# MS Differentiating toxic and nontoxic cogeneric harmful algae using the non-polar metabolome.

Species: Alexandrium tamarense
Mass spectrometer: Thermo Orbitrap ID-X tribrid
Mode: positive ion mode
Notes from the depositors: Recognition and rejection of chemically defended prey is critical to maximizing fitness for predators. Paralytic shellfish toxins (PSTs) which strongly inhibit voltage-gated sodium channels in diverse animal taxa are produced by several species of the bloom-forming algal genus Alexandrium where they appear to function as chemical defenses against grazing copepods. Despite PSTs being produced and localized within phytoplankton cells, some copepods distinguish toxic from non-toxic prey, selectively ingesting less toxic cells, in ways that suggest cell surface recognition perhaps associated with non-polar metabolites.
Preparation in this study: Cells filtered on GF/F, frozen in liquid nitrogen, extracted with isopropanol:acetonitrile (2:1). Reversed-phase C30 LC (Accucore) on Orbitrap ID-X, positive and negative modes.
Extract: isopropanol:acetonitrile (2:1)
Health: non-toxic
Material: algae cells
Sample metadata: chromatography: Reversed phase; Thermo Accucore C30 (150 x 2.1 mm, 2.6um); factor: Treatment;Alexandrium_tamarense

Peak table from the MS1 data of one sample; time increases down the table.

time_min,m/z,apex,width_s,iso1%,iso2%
5.38,1834.059,3.7e5,5,142,-
5.38,924.693,3.1e5,7,64,-
5.39,526.519,1.3e6,4,41,-
5.40,756.635,1.2e6,6,50,16
5.40,685.551,4.3e5,4,46,-
5.40,882.545,3.0e5,10,62,-
5.40,742.635,2.8e5,7,-,-
5.41,623.503,1.2e6,4,-,-
5.41,731.484,3.6e5,7,-,-
5.41,1726.109,3.2e5,4,-,-
5.41,385.274,2.8e5,6,33,-
5.42,641.514,2.5e6,5,54,10
5.42,313.274,1.7e6,6,21,-
5.42,1566.039,1.6e6,4,115,82
5.42,1588.021,1.1e6,4,112,79
5.42,624.507,8.5e5,4,13,-
5.42,1611.097,6.4e5,5,105,71
5.42,632.525,4.8e5,6,37,-
5.42,1299.047,4.1e5,4,84,-
5.42,1653.144,4.0e5,4,151,100
5.42,728.619,2.9e5,6,55,-
5.43,947.514,2.3e6,6,72,24
5.43,1850.057,1.9e6,3,118,-
5.43,970.590,7.0e5,5,76,-
5.43,679.470,6.3e5,8,50,-
5.43,939.548,5.6e5,7,91,26
5.43,881.543,5.4e5,4,39,35
5.43,1015.639,4.3e5,4,57,-
5.43,1938.166,3.4e5,3,71,46
5.43,910.524,3.2e5,4,-,-
5.43,702.548,3.2e5,6,-,-
5.44,688.578,7.4e5,7,-,-
5.44,693.614,4.6e5,5,51,-
5.45,868.535,9.3e5,4,67,-
5.45,998.621,3.1e5,4,-,-
5.45,1025.676,2.9e5,3,-,-
5.45,339.289,2.9e5,6,-,-
5.46,779.565,1.1e6,5,49,13
5.46,1330.018,1.0e6,4,84,42
5.46,904.631,8.5e5,4,57,20
5.46,923.517,8.1e5,6,-,-
5.46,1056.627,5.8e5,6,70,29
5.46,667.529,3.7e5,4,48,-
5.46,909.519,3.5e5,4,-,-
5.46,1615.040,3.1e5,3,65,-
5.46,948.671,2.8e5,10,-,-
5.47,452.483,9.4e5,6,47,-
5.47,923.554,9.1e5,4,61,-
5.47,945.535,4.2e5,4,63,-
5.48,712.588,2.0e6,4,51,15
5.48,719.630,1.3e6,4,48,11
5.48,991.736,5.0e5,5,91,-
5.48,1005.751,3.4e5,4,70,-
5.48,1070.643,3.0e5,6,95,26
5.48,1024.674,2.8e5,3,-,-
5.50,886.677,4.3e5,6,58,-
5.50,970.771,4.1e5,4,74,30
5.50,914.708,3.4e5,4,71,19
5.50,838.635,8.5e5,4,63,18
5.50,956.755,6.6e5,5,76,32
5.50,889.511,4.1e5,4,67,-
5.50,1082.802,3.6e5,5,74,33
5.51,638.514,1.4e6,4,52,9
5.51,815.559,1.1e6,4,56,18
5.51,493.408,2.8e5,10,19,-
5.52,615.438,2.1e6,4,42,11
5.57,818.591,7.2e5,9,-,-
5.57,479.392,5.2e5,13,-,-
5.58,413.266,9.8e5,9,-,-
5.58,393.298,3.9e5,8,25,-
5.58,733.609,2.7e5,5,53,12
5.60,437.345,3.8e5,11,-,-
5.61,569.617,5.4e5,2,-,-
5.62,563.465,2.3e6,3,35,6
5.62,1103.940,1.7e6,3,76,27
5.62,523.472,2.9e5,4,36,-
5.62,558.509,7.5e5,4,33,5
5.63,569.617,1.7e6,2,-,-
5.63,1471.155,4.9e5,4,108,58
5.64,1129.955,8.8e5,4,79,36
5.64,931.181,3.7e5,4,-,-
5.64,504.494,2.9e5,7,-,-
5.66,998.667,8.4e5,6,65,26
5.66,1497.170,7.2e5,4,110,56
5.66,570.621,3.8e5,4,-,-
5.67,549.488,5.4e5,4,44,-
5.67,1816.387,5.3e5,3,102,61
5.67,173.448,3.8e5,4,-,-
5.68,584.525,2.3e6,6,39,9
5.69,589.480,2.8e6,5,33,7
5.69,1155.971,1.3e6,4,78,24
5.69,1326.866,5.8e5,4,68,46
5.69,1069.982,4.7e5,4,94,-
5.69,554.598,4.1e5,7,-,-
5.69,1042.791,3.3e5,3,-,-
5.70,526.567,1.1e6,7,44,-
5.70,715.527,8.6e5,4,39,-
5.70,832.606,8.4e5,4,58,-
5.70,673.588,8.0e5,4,44,-
5.70,608.645,7.7e5,3,39,-
5.70,503.491,7.5e5,5,-,-
5.70,962.011,5.8e5,6,64,35
5.70,879.600,5.3e5,4,59,-
5.70,738.603,4.5e5,3,58,-
5.70,718.646,4.1e5,4,46,-
5.70,872.790,3.6e5,7,-,-
5.71,507.525,1.7e6,4,36,-
5.71,594.630,7.5e5,4,49,-
5.71,925.568,6.3e5,4,92,42
5.71,695.570,5.2e5,4,49,-
5.71,525.547,4.1e5,6,-,-
5.71,871.786,3.9e5,7,-,-
5.71,921.537,3.8e5,4,76,-
5.71,925.532,3.2e5,6,-,-
5.71,657.468,2.8e5,6,-,-
5.72,634.541,7.1e5,4,31,-
5.72,665.512,6.2e5,4,52,-
5.72,665.533,4.5e5,4,57,-
5.72,1331.021,4.2e5,2,39,-
5.72,173.449,3.0e5,7,-,-
5.73,660.556,2.1e6,4,45,13
5.73,755.591,2.1e6,3,39,13
5.73,988.724,1.2e6,5,70,30
5.73,1072.817,1.0e6,4,82,28
5.73,1016.755,7.7e5,5,69,25
5.73,1417.123,4.6e5,3,68,27
5.73,660.577,3.9e5,5,42,-
5.73,1847.238,3.4e5,3,116,110
5.74,936.622,1.7e6,4,70,21
5.74,1058.802,1.6e6,4,73,24
5.74,778.667,1.2e6,4,44,19
5.74,950.637,1.1e6,4,62,23
5.74,820.714,8.5e5,4,64,20
5.74,1420.049,6.4e5,4,121,59
5.74,834.730,6.1e5,4,48,-
5.74,852.518,4.5e5,4,27,-
5.74,909.519,3.8e5,6,88,22
5.74,993.679,3.7e5,3,74,-
5.74,871.499,3.0e5,4,70,-
5.74,733.609,2.4e6,4,47,11
5.74,800.604,3.9e5,4,48,-
5.76,961.530,2.7e6,6,68,20
5.76,1878.088,8.6e5,4,163,-
5.77,938.541,2.7e6,5,-,-
5.77,766.577,9.2e5,7,59,17
5.77,1029.518,3.5e5,6,73,21
5.80,1038.739,1.9e6,4,80,30
5.80,1066.771,1.3e6,4,80,30
5.81,1108.818,2.6e6,4,77,29
5.81,1122.833,1.8e6,4,72,28
5.81,548.540,6.5e5,4,38,12
5.81,1043.695,6.3e5,4,84,31
5.82,566.551,2.1e6,4,40,6
5.82,588.533,8.2e5,4,36,8
5.83,806.591,4.0e5,6,48,14
5.83,653.656,3.7e5,4,51,12
5.85,983.574,3.7e5,5,67,14
5.86,758.222,1.9e6,4,62,39
5.86,984.606,6.6e5,4,72,25
5.86,763.759,4.0e5,6,49,14
5.87,615.496,1.4e6,5,44,9
5.88,610.541,2.7e6,4,39,9
5.88,507.525,3.6e5,6,39,-
5.88,974.539,3.0e5,4,76,28
5.89,594.630,3.7e5,5,36,-
5.97,865.512,5.7e5,4,72,23
5.98,958.771,1.5e6,4,65,20
5.98,888.693,6.6e5,4,61,15
5.98,916.724,5.6e5,4,73,23
5.99,972.786,9.4e5,5,67,21
5.99,893.648,4.2e5,4,55,19
6.00,393.298,4.0e5,21,-,-
6.01,414.270,2.8e5,23,-,-
6.02,917.579,3.4e5,5,70,20
6.04,951.584,5.5e5,6,72,25
6.04,1038.689,3.2e5,5,81,34
6.05,973.566,7.4e5,5,68,22
6.05,891.527,3.6e5,4,54,11
6.06,1084.839,5.6e5,4,79,23
6.08,982.771,3.1e5,4,54,-
6.09,1008.786,2.7e6,5,65,22
6.09,1022.802,1.6e6,5,78,25
6.09,938.708,1.3e6,6,59,17
6.09,966.739,1.1e6,6,65,21
6.09,943.663,7.7e5,6,63,22
6.09,965.719,3.1e5,4,33,-
6.10,413.266,1.1e6,22,-,-
6.13,590.548,2.1e6,4,39,8
6.13,655.671,7.1e5,4,43,10
6.14,709.586,5.3e5,4,43,11
6.14,669.687,4.5e5,4,49,13
6.14,613.624,3.3e5,4,40,9
6.15,774.709,4.4e5,4,51,-
6.15,732.662,3.4e5,4,46,-
6.16,1262.917,3.0e5,4,74,39
6.17,687.604,7.5e5,4,53,10
6.18,666.687,1.6e6,6,46,14
6.18,820.607,5.4e5,5,49,18
6.19,565.567,3.1e6,5,42,8
6.19,652.672,1.5e6,6,42,10
